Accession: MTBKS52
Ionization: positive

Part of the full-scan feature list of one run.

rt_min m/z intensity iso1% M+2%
15.82 506.461 4.1e1 - -
15.82 482.462 4.1e1 - -
15.82 413.260 2.5e1 - -
15.82 103.952 2.3e1 - -
15.82 720.723 2.3e1 - -
15.82 703.673 1.9e1 - -
15.82 740.716 1.6e1 - -
15.82 453.789 1.5e1 - -
15.83 520.484 5.9e1 45 -
15.83 547.486 2.9e1 - -
15.83 573.494 2.6e1 - -
15.83 476.414 1.6e1 - -
15.84 512.517 5.7e1 - -
15.84 642.588 5.1e1 - -
15.84 619.589 5.0e1 - -
15.84 657.606 2.5e1 - -
15.84 584.487 2.5e1 - -
15.84 115.965 2.4e1 - -
15.84 744.728 1.3e1 - -
15.84 100.960 1.2e1 - -
15.85 684.640 3.3e1 - -
15.85 549.506 3.2e1 - -
15.85 341.268 1.5e1 - -
15.86 577.538 5.7e1 - -
15.86 674.639 4.7e1 - -
15.86 556.576 3.1e1 - -
15.86 362.925 1.1e1 - -
15.86 546.495 5.8e1 - -
15.86 652.674 5.1e1 - -
15.86 678.682 4.8e1 - -
15.86 637.635 4.6e1 - -
15.86 563.533 4.6e1 - -
15.86 140.996 4.2e1 - -
15.86 223.987 2.9e1 - -
15.86 643.589 2.6e1 - -
15.86 142.991 2.4e1 - -
15.86 490.436 1.9e1 - -
15.86 443.330 1.6e1 - -
15.87 649.642 5.0e1 - -
15.87 542.565 3.2e1 - -
15.87 702.691 3.0e1 - -
15.87 355.278 1.9e1 - -
15.87 136.017 1.5e1 - -
15.88 600.538 6.1e1 - -
15.88 664.666 5.9e1 - -
15.88 506.472 4.1e1 - -
15.88 511.497 3.2e1 - -
15.88 654.666 2.6e1 - -
15.88 110.019 1.5e1 - -
15.88 575.400 1.3e1 - -
15.88 440.425 9.6e0 - -
15.89 581.578 6.5e1 - -
15.89 676.668 5.5e1 - -
15.89 688.650 3.8e1 - -
15.89 661.644 3.7e1 - -
15.89 486.492 2.4e1 - -
15.89 687.659 1.9e1 - -
15.89 483.485 1.4e1 - -
15.90 586.529 5.0e1 - -
15.90 532.476 4.8e1 - -
15.90 645.609 3.4e1 - -
15.90 513.512 3.0e1 - -
15.90 102.087 1.3e1 - -
15.91 674.656 5.2e1 - -
15.91 551.529 4.8e1 - -
15.91 639.646 3.5e1 - -
15.91 573.520 3.2e1 - -
15.91 492.440 3.1e1 - -
15.91 115.961 1.7e1 - -
15.91 129.987 1.7e1 - -
15.91 421.323 1.4e1 - -
15.91 498.894 1.4e1 - -
15.91 496.485 5.6e1 - -
15.91 558.496 4.3e1 - -
15.91 703.685 2.2e1 - -
15.92 508.486 5.7e1 - -
15.92 577.546 4.6e1 - -
15.92 525.522 4.4e1 - -
15.92 737.478 3.4e1 - -
15.92 712.657 2.9e1 - -
15.92 665.673 2.9e1 - -
15.92 698.663 2.7e1 - -
15.92 655.600 1.8e1 - -
15.93 664.661 6.6e1 - -
15.93 644.600 6.4e1 - -
15.93 497.477 2.2e1 - -
15.93 385.280 1.8e1 - -
15.93 667.562 1.6e1 - -
15.94 441.315 6.0e1 - -
15.94 686.654 4.6e1 - -
15.94 601.527 3.2e1 - -
15.94 500.514 2.6e1 - -
15.94 165.986 1.7e1 - -
15.95 688.668 3.4e1 - -
15.95 509.487 3.2e1 - -
15.95 668.599 2.6e1 - -
15.95 760.775 1.5e1 - -
15.95 101.003 1.1e1 - -
15.96 658.630 5.1e1 - -
15.96 628.578 5.0e1 - -
15.96 537.525 4.1e1 - -
15.96 670.629 3.3e1 - -
15.96 654.693 2.5e1 - -
15.96 611.475 2.5e1 - -
15.97 676.659 6.4e1 40 -
15.97 563.527 5.6e1 - -
15.97 555.552 4.4e1 - -
15.97 541.542 3.7e1 - -
15.97 527.522 3.0e1 - -
15.97 721.723 2.1e1 - -
15.97 456.449 1.4e1 - -
15.97 579.560 6.5e1 - -
15.97 591.558 6.3e1 - -
15.97 581.566 6.1e1 - -
15.97 605.581 5.7e1 - -
15.97 555.562 4.5e1 - -
15.97 140.991 3.6e1 - -
15.97 436.357 2.2e1 - -
15.98 662.651 6.3e1 - -
15.98 512.516 5.9e1 - -
15.98 623.627 3.7e1 - -
15.98 146.977 3.5e1 - -
15.98 470.461 2.5e1 - -
15.98 110.013 1.6e1 - -
15.98 438.404 1.4e1 - -
15.99 560.509 6.2e1 - -
15.99 546.491 5.3e1 - -
15.99 619.598 4.9e1 - -
15.99 609.607 4.7e1 - -
15.99 506.464 4.2e1 - -
15.99 670.610 3.9e1 - -
15.99 675.644 3.3e1 - -
15.99 787.461 3.2e1 - -
16.00 593.579 6.6e1 - -
16.00 577.542 5.6e1 - -
16.00 508.479 5.6e1 - -
16.00 672.623 5.4e1 - -
16.00 569.575 5.0e1 - -
16.00 484.473 3.1e1 - -
16.00 903.729 2.9e1 - -
16.00 105.952 9.1e0 - -
16.01 628.569 5.4e1 - -
16.01 686.641 4.5e1 - -
16.01 482.454 4.2e1 - -
16.01 146.980 3.6e1 - -
16.01 689.658 2.9e1 - -
16.01 468.446 2.2e1 - -
16.02 589.546 5.1e1 - -
16.02 623.616 5.0e1 - -
16.02 561.510 3.6e1 - -
16.02 492.461 3.3e1 - -
16.02 712.658 3.0e1 - -
16.02 533.475 2.3e1 - -
16.02 100.959 8.1e0 - -
16.02 512.508 5.5e1 - -
16.02 595.589 5.3e1 - -
16.02 704.698 3.9e1 - -
16.02 413.269 3.9e1 - -
16.02 407.332 2.8e1 - -
16.02 722.732 2.3e1 - -
16.03 553.550 5.6e1 - -
16.03 587.525 3.3e1 - -
16.03 597.613 3.1e1 - -
16.03 223.991 2.1e1 - -
16.03 746.737 2.0e1 - -
16.03 313.235 1.8e1 - -
16.04 646.624 6.3e1 - -
16.04 621.606 5.7e1 - -
16.04 716.708 3.3e1 - -
16.04 518.458 3.3e1 - -
16.04 615.549 3.2e1 - -
16.04 506.461 2.8e1 - -
16.04 528.537 2.6e1 - -
16.05 510.503 6.0e1 - -
16.05 672.634 6.0e1 - -
16.05 666.673 5.8e1 - -
16.05 570.581 4.5e1 - -
16.05 726.671 2.0e1 - -
16.06 684.627 3.2e1 - -
16.06 598.522 3.1e1 - -
16.06 573.508 2.9e1 - -
16.06 547.488 2.3e1 - -
16.06 720.697 2.2e1 - -
16.06 742.719 2.2e1 - -
16.06 339.284 1.9e1 - -
16.07 593.566 6.1e1 - -
16.07 676.667 6.0e1 - -
16.07 603.556 5.5e1 - -
16.07 143.959 4.9e1 - -
16.07 521.475 2.8e1 - -
16.07 573.526 2.4e1 - -
16.07 384.342 2.0e1 - -
16.07 442.418 1.2e1 - -
16.07 515.505 1.2e1 - -
16.08 642.588 4.8e1 - -
16.08 583.598 4.4e1 - -
16.08 556.560 4.2e1 35 -
16.08 601.529 3.8e1 - -
16.08 659.626 3.2e1 - -
16.08 136.018 1.4e1 - -
16.08 170.094 1.0e1 - -
16.08 678.682 5.4e1 - -
16.08 645.605 4.6e1 - -
16.08 584.609 3.2e1 - -
16.08 145.953 3.0e1 - -
16.09 811.485 4.9e1 - -
16.09 619.591 4.7e1 - -
16.09 673.628 4.0e1 - -
16.09 812.499 3.2e1 - -
16.09 492.453 2.8e1 - -
16.09 362.925 2.5e1 - -
16.09 393.299 2.4e1 - -
16.09 575.390 1.5e1 - -
16.10 692.692 5.8e1 - -
16.10 520.479 5.5e1 50 -
16.10 586.521 4.9e1 - -
16.10 689.681 2.9e1 - -
16.10 143.068 2.5e1 - -
16.10 727.701 1.2e1 - -
16.10 505.431 1.2e1 - -
16.11 607.593 5.8e1 - -
16.11 686.641 4.1e1 - -
16.11 675.635 3.4e1 - -
16.11 716.683 3.2e1 - -
16.11 657.603 3.0e1 - -
16.11 486.494 1.9e1 - -
16.11 663.436 1.3e1 - -
16.12 452.409 1.6e1 - -
16.13 526.532 5.7e1 - -
16.13 496.483 5.3e1 - -
16.13 572.506 5.0e1 - -
16.13 656.611 4.5e1 - -
16.13 539.528 4.4e1 - -
16.13 665.662 3.9e1 - -
16.13 680.696 3.5e1 - -
16.13 523.500 3.4e1 - -
16.13 182.965 2.5e1 - -
16.13 186.978 2.1e1 - -
16.13 499.506 1.6e1 - -
16.13 748.764 1.4e1 - -
16.13 249.913 9.1e0 - -
16.13 158.965 4.1e1 - -
16.13 631.598 3.8e1 - -
16.13 566.873 2.8e1 - -
16.13 468.452 2.3e1 - -
16.14 553.544 5.3e1 - -
16.14 556.571 4.2e1 - -
16.14 645.600 4.0e1 - -
16.14 506.469 3.8e1 - -
16.14 670.625 3.8e1 - -
16.14 492.446 3.5e1 - -
16.14 265.962 3.3e1 - -
16.14 659.621 3.0e1 - -
16.14 129.987 2.9e1 - -
16.15 510.501 6.4e1 - -
16.15 652.657 5.9e1 - -
16.15 614.563 5.1e1 - -
16.15 140.992 2.8e1 - -
16.15 710.664 2.0e1 - -
16.15 136.023 1.0e1 - -
16.16 676.667 6.2e1 - -
16.16 546.490 4.7e1 - -
16.16 525.517 3.4e1 - -
16.16 698.643 3.0e1 - -
16.16 141.960 2.7e1 - -
16.16 547.498 2.7e1 - -
16.16 535.490 2.6e1 - -
16.17 621.604 6.0e1 - -
16.17 666.664 5.3e1 - -
16.17 143.957 4.2e1 - -
16.17 549.515 3.8e1 - -
16.17 625.633 3.3e1 - -
16.17 626.550 2.5e1 - -
16.17 770.839 2.0e1 - -
16.17 110.016 1.7e1 - -
16.18 184.984 4.5e1 - -
16.18 689.665 2.6e1 - -
16.18 557.579 2.1e1 - -
16.18 529.530 1.4e1 - -
16.19 662.652 6.5e1 - -
16.19 678.677 6.1e1 - -
16.19 551.522 4.8e1 - -
16.19 570.579 3.7e1 - -
16.19 111.517 3.4e1 - -
16.19 700.672 3.2e1 - -
16.19 693.686 2.9e1 - -
16.19 499.491 1.7e1 - -
16.19 306.889 1.1e1 - -
16.19 589.542 4.8e1 - -
16.19 702.676 4.7e1 - -
16.19 656.601 3.9e1 - -
16.19 250.169 1.4e1 - -
16.20 579.559 6.5e1 - -
16.20 337.331 5.6e1 - -
16.20 642.587 4.6e1 62 -
16.20 617.585 4.1e1 - -
16.20 525.505 3.6e1 - -
16.20 682.619 3.4e1 - -
16.20 535.501 2.9e1 - -
16.21 664.659 5.8e1 - -
16.21 605.568 5.6e1 - -
16.21 597.595 3.6e1 - -
16.21 675.646 2.9e1 - -
16.21 487.358 2.5e1 - -
16.21 470.462 1.9e1 - -
16.22 609.610 5.5e1 - -
16.22 583.588 4.9e1 - -
16.22 568.431 4.8e1 - -
16.22 518.462 3.4e1 - -
16.22 626.641 3.2e1 - -
16.22 668.700 2.0e1 - -
16.22 585.612 1.7e1 - -
16.22 142.987 1.3e1 - -
16.23 595.589 6.4e1 - -
16.23 565.541 5.7e1 - -
16.23 628.572 5.4e1 - -
16.23 533.470 2.0e1 - -
16.23 485.352 1.8e1 - -
16.23 495.476 1.4e1 - -
16.24 686.641 3.8e1 65 -
16.24 484.477 3.3e1 - -
16.24 706.711 3.3e1 56 -
16.24 724.667 2.2e1 - -
16.24 499.502 1.5e1 - -
16.24 136.019 1.0e1 - -
16.24 574.526 6.2e1 55 -
16.24 546.495 4.7e1 - -
16.24 586.529 3.8e1 - -
16.24 670.605 3.7e1 - -
16.24 143.066 2.6e1 - -
16.24 744.723 2.1e1 - -
16.24 141.954 2.1e1 - -
16.24 617.409 1.8e1 - -
16.24 603.401 1.2e1 - -
16.25 607.581 5.6e1 - -
16.25 597.611 4.4e1 - -
16.25 584.602 4.1e1 - -
16.25 535.491 3.8e1 - -
16.25 647.626 3.3e1 - -
16.25 103.956 2.7e1 - -
16.25 480.435 2.6e1 - -
16.25 734.752 2.3e1 - -
16.25 393.290 2.3e1 - -
16.25 904.728 2.0e1 - -
16.25 186.147 1.3e1 - -
16.26 569.572 4.9e1 - -
16.26 642.597 4.3e1 - -
16.26 484.486 3.0e1 - -
16.26 559.491 2.7e1 - -
16.26 521.483 2.6e1 - -
16.26 514.521 2.2e1 - -
16.26 685.419 1.8e1 - -
16.26 683.611 1.6e1 - -
16.26 530.842 1.5e1 - -
16.27 600.541 4.8e1 - -
16.27 633.607 4.2e1 - -
16.27 511.485 2.8e1 - -
16.27 500.517 2.4e1 - -
16.28 664.670 6.2e1 - -
16.28 593.566 5.9e1 - -
16.28 534.491 5.8e1 - -
16.28 614.553 4.8e1 - -
16.28 691.683 2.7e1 - -
16.28 464.424 1.4e1 - -
16.28 399.309 1.3e1 - -
16.28 136.023 1.2e1 - -
16.28 540.855 1.0e1 - -
16.29 633.140 6.4e1 63 -
16.29 630.582 6.4e1 - -
16.29 658.617 5.6e1 - -
16.29 651.651 3.8e1 - -
16.29 362.922 3.5e1 - -
16.29 494.463 3.5e1 - -
16.30 674.662 5.0e1 - -
16.30 716.703 3.3e1 - -
16.30 511.498 2.5e1 - -
16.30 702.844 2.2e1 - -
16.30 508.487 4.4e1 - -
16.30 139.983 3.9e1 - -
16.30 447.904 1.1e1 - -
16.31 595.595 5.3e1 - -
16.31 541.546 4.4e1 - -
16.31 586.523 4.4e1 - -
16.31 572.518 4.1e1 - -
16.31 687.640 4.1e1 - -
16.31 704.700 3.8e1 - -
16.31 535.503 3.2e1 - -
16.31 904.743 2.0e1 - -
16.31 507.458 1.8e1 - -
16.31 729.680 1.7e1 - -
16.31 110.018 1.3e1 - -
16.32 158.962 5.9e1 - -
16.32 265.959 5.3e1 - -
16.32 546.494 4.6e1 - -
16.32 631.591 3.7e1 - -
16.32 700.661 3.5e1 - -
16.32 129.985 2.5e1 - -
16.32 466.424 1.9e1 - -
16.33 406.323 6.7e1 - -
16.33 649.633 4.8e1 - -
